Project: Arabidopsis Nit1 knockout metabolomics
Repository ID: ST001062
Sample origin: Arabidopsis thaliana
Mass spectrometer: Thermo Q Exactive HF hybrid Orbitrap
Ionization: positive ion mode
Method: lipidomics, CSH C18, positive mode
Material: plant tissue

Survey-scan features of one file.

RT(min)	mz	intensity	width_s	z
5.55	552.4331	1.8e6	3	1
5.56	740.5474	4.7e6	3	1
5.56	905.5801	3.7e6	4	1
5.56	810.6261	5.5e5	2	1
5.58	797.5916	1.7e6	3	2
5.58	809.0845	1.5e6	4	1
5.58	184.0736	5.9e5	3	-
5.58	1190.8921	5.8e5	2	-
5.59	799.0952	5.5e5	3	-
5.60	131.1625	1.4e6	3	-
5.61	196.6469	4.7e6	4	2
5.61	816.5755	3.5e6	5	-
5.61	196.6527	2.9e6	4	2
5.61	196.8975	2.3e6	4	-
5.61	196.9034	1.4e6	4	-
5.61	341.3053	5.9e5	5	-
5.61	798.5972	1.1e6	2	-
5.63	902.6483	1.7e6	3	1
5.63	817.5788	1.5e6	5	1
5.63	834.2210	7.3e5	3	1
5.63	680.5992	5.8e5	7	1
5.63	824.6252	5.4e5	3	-
5.64	740.5199	1.5e6	3	1
5.64	834.5997	1.4e6	3	1
5.64	998.2902	1.0e6	3	1
5.64	765.5499	7.2e5	2	-
5.64	838.5581	7.1e5	4	1
5.64	209.0810	6.5e5	4	-
5.64	868.6436	6.3e5	3	1
5.64	191.0706	6.1e5	2	-
5.64	688.4920	6.0e5	11	-
5.64	436.3426	5.7e5	15	1
5.65	324.2173	2.0e6	15	1
5.65	302.1448	6.9e5	7	-
5.65	610.1848	5.2e5	3	1
5.66	214.1017	1.4e6	3	-
5.66	800.6561	5.0e6	4	1
5.66	611.5559	2.9e6	5	1
5.66	414.3735	1.6e6	4	1
5.66	619.5303	1.3e6	3	1
5.66	819.5392	5.9e5	3	1
5.66	668.6197	5.1e5	4	1
5.67	664.6037	1.0e6	5	1
5.68	214.1021	1.1e6	4	-
5.69	629.5665	1.7e6	4	1
5.69	805.6117	1.1e6	5	1
5.69	669.5591	9.9e5	4	1
5.69	656.5832	5.4e5	4	1
5.69	929.6176	7.6e5	3	1
5.69	900.6704	5.4e5	3	1
5.70	214.0803	1.6e6	13	-
5.70	413.2665	7.8e5	9	1
5.71	913.5094	9.2e5	4	1
5.71	160.0230	5.5e5	35	-
5.71	890.5200	4.9e5	4	-
5.71	905.5798	1.1e6	4	-
5.73	550.4477	7.0e5	3	1
5.73	774.2549	6.9e5	3	1
5.74	814.6303	2.5e6	5	1
5.74	829.5812	2.4e6	4	1
5.74	812.6926	2.3e6	4	1
5.74	887.5674	1.4e6	3	-
5.74	824.6254	1.3e6	4	1
5.74	766.6527	1.3e6	4	-
5.74	906.5823	6.0e5	4	1
5.74	869.5583	6.0e5	3	1
5.74	667.5451	4.7e5	3	1
5.74	527.4830	4.7e5	3	1
5.75	767.6311	1.8e6	3	1
5.75	151.0755	1.4e6	4	1
5.75	811.6725	1.0e6	3	-
5.75	805.5859	5.5e5	3	1
5.75	547.3459	9.3e5	3	1
5.75	281.1653	6.5e5	34	-
5.76	888.5712	7.2e5	3	-
5.77	828.6560	2.2e6	3	1
5.77	850.6389	1.5e6	6	1
5.77	758.5698	1.0e6	3	1
5.77	901.5491	8.7e5	3	1
5.77	788.5186	8.5e5	6	-
5.77	186.1352	6.1e5	3	-
5.77	603.5356	5.5e5	3	1
5.77	537.5360	4.6e6	3	1
5.77	532.4401	4.5e6	4	1
5.77	540.5355	1.9e6	4	1
5.77	791.5656	1.2e6	3	1
5.77	760.5854	1.1e6	3	1
5.77	515.4133	1.0e6	5	1
5.77	919.5586	8.7e5	3	1
5.77	624.6411	6.1e5	3	1
5.78	800.6168	1.9e6	3	1
5.79	770.5704	1.7e6	4	1
5.79	834.5998	5.7e5	4	1
5.80	156.1133	9.5e5	33	-
5.81	993.6496	1.5e6	4	1
5.81	988.6938	5.6e5	4	1
5.82	842.5916	2.3e6	6	1
5.82	551.4256	7.8e5	4	1
5.82	868.6069	6.9e5	6	1
5.83	451.3576	1.6e6	3	1
5.83	503.4101	8.9e5	3	1
5.83	478.3898	8.4e5	14	-
5.83	864.5734	6.1e5	4	1
5.85	629.4553	1.4e6	4	1
5.86	749.6244	4.1e6	4	1
5.86	591.4989	2.0e6	4	1
5.86	163.1330	1.7e6	52	-
5.86	573.4880	1.0e6	4	1
5.86	335.2584	5.7e5	4	1
5.86	790.6203	1.5e6	4	1
5.86	313.2739	7.2e5	4	1
5.87	617.5146	6.4e5	3	1
5.87	662.5731	5.8e5	3	1
5.88	508.5822	2.6e6	3	1
5.88	473.3995	1.1e6	5	-
5.88	474.4029	6.4e5	4	-
5.88	767.6321	6.0e5	4	1
5.88	490.4261	4.8e5	4	1
5.88	753.5496	8.0e5	4	-
5.89	778.5907	4.5e6	4	1
5.89	748.5930	8.2e5	3	1
5.89	792.6059	6.7e5	3	-
5.89	767.5845	6.2e5	3	-
5.89	667.4680	6.1e5	4	-
5.89	1126.0441	5.5e5	3	1
5.89	694.4962	5.3e5	3	-
5.90	214.1021	1.2e6	15	-
5.90	664.3918	5.6e5	4	-
5.91	707.4921	5.2e6	3	-
5.91	766.5816	3.3e6	4	-
5.91	736.5437	2.6e6	3	1
5.91	788.6173	2.5e6	3	-
5.91	165.8605	2.3e6	3	-
5.91	800.6165	2.1e6	3	1
5.91	887.5676	2.0e6	3	1
5.91	554.5426	1.5e6	4	-
5.91	165.8650	1.4e6	3	-
5.91	731.4927	1.4e6	3	-
5.91	848.5056	1.3e6	3	1
5.91	406.7941	1.1e6	4	2
5.91	607.3915	1.1e6	3	-
5.91	166.1113	1.0e6	3	-
5.91	170.1170	1.0e6	4	-
5.91	722.5307	1.0e6	3	-
5.91	701.4102	9.5e5	3	1
5.91	800.6560	9.5e5	5	1
5.91	812.5807	8.2e5	3	1
5.91	723.5104	7.7e5	3	-
5.91	856.6069	7.6e5	3	1
5.91	166.1158	6.6e5	3	-
5.91	754.5513	6.3e5	4	-
5.91	963.5880	5.8e5	3	-
5.91	187.6364	5.8e5	4	-
5.91	170.1216	5.5e5	3	-
5.91	805.6113	5.4e5	2	1
5.91	536.5316	5.3e5	3	-
5.91	793.6090	4.9e5	3	-
5.95	503.4100	8.1e5	4	1
5.95	847.5522	5.3e5	4	-
5.96	339.2898	4.3e6	3	1
5.96	577.5196	4.3e6	3	1
5.96	802.6417	1.8e6	3	1
5.96	595.5302	1.6e6	3	1
5.96	795.5391	1.1e6	4	1
5.96	611.5559	7.4e5	3	-
5.96	612.5587	5.2e5	3	1
5.96	193.6490	4.9e5	3	-
5.97	770.5709	2.9e6	3	1
5.97	629.5667	7.5e5	3	1
5.97	664.6036	4.9e5	3	-
5.97	420.8095	4.8e5	4	2
5.98	909.5378	1.2e6	4	1
5.98	865.5272	1.0e6	4	1
5.98	350.2546	7.4e5	42	-
5.99	214.1056	5.8e5	9	-
6.01	762.6015	2.5e6	4	1
6.01	891.5277	7.5e5	4	1
6.01	247.1668	5.6e5	41	-
6.01	812.6946	8.9e5	4	1
6.01	660.5576	7.5e5	3	1
6.01	475.4304	7.1e5	3	1
6.01	766.6529	6.9e5	3	1
6.01	341.3054	5.8e5	3	1
6.01	579.5349	5.0e5	3	1
6.01	151.0755	4.7e5	5	-
6.01	452.4832	4.7e5	3	1
6.02	1022.6007	5.6e5	3	1
6.03	768.5784	3.1e6	4	1
6.03	925.5369	1.0e6	4	1
6.03	187.0618	9.7e5	33	-
6.04	301.1412	3.9e6	10	1
6.04	214.0803	1.3e6	8	-
6.05	903.5642	3.9e6	3	1
6.05	782.6458	2.6e6	3	1
6.05	236.1678	2.1e6	14	1
6.05	300.1449	1.2e6	43	-
6.05	812.5782	1.1e6	3	1
6.05	413.2666	9.6e5	6	1
6.05	258.0978	7.5e5	33	-
6.05	428.3893	7.3e5	3	1
6.05	436.3424	6.8e5	9	-
6.05	787.6014	6.1e5	4	-
6.05	191.0706	5.1e5	4	-
6.06	810.5992	2.0e6	4	1
6.06	200.0739	7.7e5	17	-
6.06	765.6180	6.6e5	4	1
6.06	209.0809	6.0e5	4	-
6.06	187.0577	5.6e5	32	-
6.06	811.6723	5.2e5	7	-
6.07	767.6337	1.4e6	4	1
6.08	141.0005	4.3e6	49	-
6.08	219.0477	7.4e5	45	-
6.09	197.1507	6.0e5	4	-
6.10	654.6041	3.1e6	6	1
6.10	366.2643	1.2e6	14	1
6.10	969.6490	1.2e6	3	1
6.10	852.6492	9.9e5	4	-
6.10	682.6271	6.7e5	6	-
6.10	188.0550	5.7e5	16	-
6.10	341.3055	5.1e5	4	-
6.10	214.1021	1.2e6	7	-
6.12	805.5810	5.1e6	3	1
6.12	800.6248	3.4e6	4	1
6.12	814.6329	1.4e6	4	1
6.12	478.3896	7.3e5	12	1
6.12	853.6519	5.3e5	4	-
6.12	907.5344	3.2e6	2	1
6.13	680.6204	4.9e6	6	1
6.13	891.5285	8.2e5	3	-
6.14	536.5772	6.6e5	2	-
6.14	228.1051	6.4e5	42	-
6.14	856.6066	5.2e5	2	1
6.15	748.6608	3.6e6	4	1
6.17	886.2447	5.5e5	5	-
6.17	223.6323	5.3e6	5	2
6.17	223.3888	4.2e6	5	2
6.17	980.6475	3.7e6	5	1
6.17	223.6393	3.0e6	5	2
6.17	994.6648	2.8e6	5	1
6.17	720.5540	2.3e6	7	1
6.17	895.4414	1.7e6	4	-
6.17	1008.6804	1.1e6	4	1
6.17	894.0315	7.9e5	2	1
6.17	834.5315	6.8e5	2	1
6.17	927.0730	6.7e5	3	-
6.17	862.7497	5.8e5	4	-
6.17	953.6018	5.6e5	6	-
6.17	615.2463	5.2e5	3	-
6.17	878.5218	4.9e5	5	-
6.17	223.1303	4.8e5	5	-
6.17	1090.7178	4.8e5	6	1
6.18	233.1124	6.7e5	26	-
6.19	214.1002	1.1e6	9	-
6.19	900.9294	5.8e5	4	-
6.21	893.7062	6.4e5	5	-
6.21	983.6506	5.9e5	6	-
6.21	838.6579	1.5e6	4	1
6.21	568.4282	8.2e5	4	1
6.21	1089.7098	5.6e5	5	-
6.21	852.6704	5.1e5	3	-
6.21	861.7738	4.9e5	7	-
6.23	751.5516	6.7e5	4	-
6.25	844.6073	4.5e6	4	1
6.25	915.5253	3.3e6	5	1
6.25	870.6221	1.0e6	5	1
6.25	690.5082	6.8e5	19	-
6.25	896.6743	5.7e5	4	1
6.25	448.8406	5.1e5	3	-
6.26	714.5074	5.5e5	18	1
6.26	688.5726	4.8e5	6	1
6.27	714.6562	4.9e5	4	-
6.28	939.5490	2.6e6	4	1
6.28	760.6994	1.8e6	3	1
6.28	543.4930	1.5e6	4	1
6.28	746.5711	1.4e6	3	1
6.28	810.6014	1.4e6	3	1
6.28	552.4329	1.0e6	6	1
6.28	203.1796	9.8e5	3	-
6.28	800.6603	9.0e5	4	1
6.28	766.6522	8.8e5	3	1
6.28	826.6781	8.6e5	3	1
6.28	217.1952	7.3e5	4	1
6.28	866.5893	6.6e5	6	1
6.28	748.6157	6.5e5	4	-
6.28	848.6595	6.3e5	3	1
6.28	822.6442	6.1e5	3	1
6.28	812.6953	5.8e5	4	1
6.28	475.4305	5.8e5	3	1
6.28	285.2580	5.7e5	4	-
6.28	353.3206	5.6e5	3	1
6.28	407.3676	5.6e5	4	-
6.28	597.5408	5.1e5	3	1
6.28	151.0755	4.9e5	2	-
6.28	189.1640	4.8e5	3	-
6.29	907.5347	1.9e6	4	1
6.29	739.6287	8.5e5	7	-
6.29	759.6773	6.5e5	2	-
6.32	214.1020	1.3e6	10	-
6.32	214.1056	5.9e5	20	-
6.32	552.5147	1.0e6	4	1
6.32	848.2732	5.1e5	3	1
6.33	575.5037	3.3e6	4	1
6.33	738.6252	3.2e6	7	-
6.33	789.6166	2.7e6	5	1
6.33	313.2739	2.3e6	3	1
6.33	638.5734	2.2e6	4	1
6.33	337.2740	1.8e6	3	1
6.33	631.4709	1.4e6	3	1
6.33	867.5433	1.2e6	3	1
6.33	753.6196	9.2e5	3	1
6.33	593.5150	8.5e5	3	1
6.33	782.6456	7.2e5	3	1
6.33	152.6323	6.0e5	3	-
6.33	271.2424	5.0e5	4	-
6.38	130.0653	5.7e5	2	-
6.39	641.5121	4.8e6	4	1
6.39	301.1413	4.3e6	7	1
6.40	131.1625	1.6e6	13	-
6.40	413.2667	1.0e6	6	1
6.40	878.6698	1.6e6	4	1
6.40	856.6887	1.2e6	5	1
6.40	601.5185	5.2e5	4	1
6.41	852.6548	2.5e6	3	1
6.41	407.3677	5.5e5	4	1
6.42	830.6726	2.0e6	4	1
6.42	794.5683	2.0e6	3	1
6.42	887.5689	6.6e5	3	-
6.42	578.5303	5.3e5	7	1
6.43	748.6611	1.9e6	3	1
6.43	753.6185	6.7e5	3	1
6.43	866.6641	6.0e5	4	1
6.43	816.5496	5.7e5	3	1
6.43	892.6096	5.6e5	3	1
6.43	840.6493	1.5e6	3	1
6.44	545.5089	3.4e6	4	1
6.44	870.6228	2.8e6	7	1
6.44	891.5652	1.3e6	4	-
6.47	214.0994	1.3e6	4	-
6.48	223.3817	1.5e6	4	2
6.48	552.5145	1.2e6	3	1
6.48	223.6323	1.1e6	4	-
6.48	223.3888	8.8e5	4	2
6.48	980.6480	7.0e5	5	1
6.48	223.6393	6.2e5	4	-
6.48	1000.7355	6.2e5	3	1
6.49	915.5253	4.8e6	6	-
6.50	214.0803	1.7e6	17	-
6.52	916.5280	3.8e6	6	1
6.52	862.6175	9.7e5	5	1
6.52	820.5502	5.1e5	4	1
6.52	568.4281	3.3e6	4	-
6.52	880.6297	1.1e6	4	1
6.53	160.0230	7.0e5	34	-
6.54	641.5122	1.9e6	4	1
6.54	216.0948	9.3e5	107	-
6.54	662.5725	2.8e6	3	1
6.54	854.6647	6.9e5	4	1
6.55	165.1276	3.4e6	4	1
6.55	667.5280	1.9e6	3	1
6.55	696.5907	1.6e6	3	1
6.55	781.5813	8.0e5	3	1
6.56	679.6188	4.6e6	6	-
6.56	413.2666	1.2e6	10	-
6.56	782.6458	8.1e5	6	-
6.56	701.5487	7.8e5	3	1
6.56	617.6024	5.4e5	4	1
6.56	858.6226	4.7e5	7	-
6.57	214.1020	1.2e6	7	-
6.58	737.6217	2.4e6	5	1
6.58	679.4319	2.0e6	4	1
6.58	805.6133	7.7e5	3	1
6.59	1029.7006	5.3e5	3	1
6.59	783.6492	5.0e5	5	-
6.60	825.6203	9.1e5	3	1
6.62	569.4353	4.9e6	7	1
6.62	702.6018	4.4e6	4	1
6.62	676.5859	2.6e6	4	1
6.62	848.6592	2.2e6	3	1
6.62	748.6607	2.2e6	3	1
6.62	236.1678	2.0e6	60	-
6.62	800.6574	1.9e6	5	1
6.62	324.2173	1.8e6	45	-
6.62	826.6771	1.8e6	3	1
6.62	363.2685	1.7e6	3	1
6.62	820.5840	1.6e6	3	1
6.62	824.6172	1.6e6	4	-
6.62	350.2546	8.2e5	60	-
6.62	753.6174	7.2e5	4	1
6.62	807.5936	7.0e5	3	1
6.62	410.7783	6.3e5	4	2
6.62	436.3424	5.0e5	7	-
6.63	695.6135	2.6e6	3	1
6.63	562.5353	2.0e6	3	1
6.63	730.6507	1.9e6	3	1
6.63	580.5459	1.3e6	3	1
6.63	327.3049	1.2e6	3	1
6.63	585.5014	1.0e6	3	1
6.63	822.6437	9.5e5	3	1
6.63	285.2579	7.4e5	3	-
6.63	735.6062	8.3e5	3	1
